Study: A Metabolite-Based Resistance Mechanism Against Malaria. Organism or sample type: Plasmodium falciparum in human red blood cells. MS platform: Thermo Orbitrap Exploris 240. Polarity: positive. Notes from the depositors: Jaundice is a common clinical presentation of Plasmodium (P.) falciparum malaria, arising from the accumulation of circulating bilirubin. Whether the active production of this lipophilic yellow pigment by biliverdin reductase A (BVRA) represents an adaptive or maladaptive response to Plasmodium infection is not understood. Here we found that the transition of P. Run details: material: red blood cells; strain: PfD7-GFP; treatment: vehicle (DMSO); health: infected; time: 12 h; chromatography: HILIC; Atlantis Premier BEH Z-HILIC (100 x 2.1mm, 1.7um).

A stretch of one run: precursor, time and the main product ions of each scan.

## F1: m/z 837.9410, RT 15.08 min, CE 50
90.011 | 41; 110.071 | 100;
228.429 | 57; 254.181 | 41

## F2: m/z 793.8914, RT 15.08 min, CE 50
646.354 | 100

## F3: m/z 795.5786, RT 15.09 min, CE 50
84.081 | 67; 86.097 | 66;
94.051 | 66; 110.071 | 100;
414.409 | 47

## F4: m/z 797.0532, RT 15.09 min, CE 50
467.187 | 25; 484.288 | 33;
524.244 | 30; 553.309 | 63;
637.335 | 28; 654.359 | 100;
655.365 | 38; 656.367 | 33;
693.390 | 27; 757.395 | 23;
767.438 | 88; 768.444 | 37;
772.419 | 33; 773.432 | 33

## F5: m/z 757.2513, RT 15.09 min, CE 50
591.813 | 70; 610.340 | 63;
654.356 | 85; 754.954 | 100

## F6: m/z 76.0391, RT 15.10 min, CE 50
40.187 | 96; 44.013 | 97;
56.059 | 95; 74.141 | 100

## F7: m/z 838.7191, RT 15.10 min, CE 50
92.884 | 26; 94.102 | 41;
104.054 | 26; 110.071 | 100;
120.081 | 32

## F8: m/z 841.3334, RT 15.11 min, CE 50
467.189 | 39; 524.248 | 27;
538.223 | 28; 553.308 | 40;
654.354 | 100; 655.362 | 34;
656.369 | 28; 693.386 | 31;
749.437 | 36; 767.439 | 91;
768.445 | 49; 772.923 | 38;
773.423 | 28; 813.429 | 31

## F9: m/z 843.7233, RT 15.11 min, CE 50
534.905 | 53; 553.306 | 58;
654.359 | 95; 655.356 | 54;
674.376 | 49; 708.365 | 40;
767.453 | 100; 813.415 | 49

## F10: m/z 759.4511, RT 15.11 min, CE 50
468.592 | 80; 590.395 | 91;
654.351 | 100

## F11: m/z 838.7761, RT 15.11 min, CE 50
110.071 | 100; 120.081 | 23;
136.076 | 20; 271.798 | 20;
488.335 | 23; 707.644 | 23;
718.293 | 22

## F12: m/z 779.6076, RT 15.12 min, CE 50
406.983 | 57; 421.529 | 100;
458.248 | 58; 461.026 | 67;
463.617 | 60; 491.564 | 57;
502.312 | 65; 512.919 | 65;
547.170 | 57; 578.852 | 64;
600.860 | 61; 676.357 | 60;
765.810 | 56; 772.156 | 57

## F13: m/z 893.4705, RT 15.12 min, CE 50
400.748 | 69; 553.313 | 87;
613.309 | 82; 624.189 | 78;
655.367 | 100; 658.351 | 91;
767.448 | 92

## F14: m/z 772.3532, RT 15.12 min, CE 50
80.935 | 46; 110.071 | 100;
195.085 | 40; 266.880 | 40;
336.376 | 41; 724.928 | 43

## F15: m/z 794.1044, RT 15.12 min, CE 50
110.071 | 100; 256.809 | 56;
269.700 | 56; 609.599 | 53

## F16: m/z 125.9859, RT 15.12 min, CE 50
41.619 | 59; 45.577 | 55;
65.605 | 48; 80.808 | 50;
84.960 | 100

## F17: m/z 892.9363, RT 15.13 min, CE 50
654.358 | 100

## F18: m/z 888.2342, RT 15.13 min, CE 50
110.071 | 100; 120.081 | 57;
129.102 | 52; 306.859 | 30;
373.126 | 31; 518.119 | 34;
689.962 | 35

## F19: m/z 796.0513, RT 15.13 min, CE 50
521.006 | 100

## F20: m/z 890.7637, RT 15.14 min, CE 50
412.219 | 25; 466.283 | 26;
467.189 | 38; 524.249 | 26;
553.308 | 47; 654.357 | 96;
655.363 | 36; 749.451 | 29;
767.442 | 100; 768.444 | 36;
772.429 | 47; 772.929 | 24;
839.446 | 25; 866.505 | 34

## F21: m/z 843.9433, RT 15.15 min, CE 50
654.360 | 100; 767.448 | 93

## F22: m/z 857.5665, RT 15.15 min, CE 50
449.611 | 93; 703.608 | 100

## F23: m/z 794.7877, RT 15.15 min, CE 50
86.096 | 87; 292.862 | 88;
346.228 | 97; 378.004 | 100

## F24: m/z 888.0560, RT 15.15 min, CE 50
110.071 | 100; 114.934 | 41;
120.081 | 58; 129.102 | 59;
158.874 | 33; 599.696 | 39

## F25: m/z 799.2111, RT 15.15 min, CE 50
467.197 | 60; 513.247 | 82;
620.444 | 61; 654.358 | 100;
772.440 | 67

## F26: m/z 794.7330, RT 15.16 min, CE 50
84.081 | 79; 110.071 | 100;
150.175 | 47; 262.110 | 52;
271.802 | 51; 738.683 | 55

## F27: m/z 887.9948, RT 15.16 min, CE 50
110.072 | 100; 120.081 | 33;
129.102 | 49; 573.300 | 30;
587.698 | 32

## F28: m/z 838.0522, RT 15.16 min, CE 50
110.071 | 100; 232.176 | 43;
415.856 | 44; 656.421 | 41

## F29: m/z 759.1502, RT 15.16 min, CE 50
767.428 | 95; 833.430 | 100

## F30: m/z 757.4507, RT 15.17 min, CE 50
531.533 | 56; 553.306 | 66;
637.325 | 51; 654.362 | 100
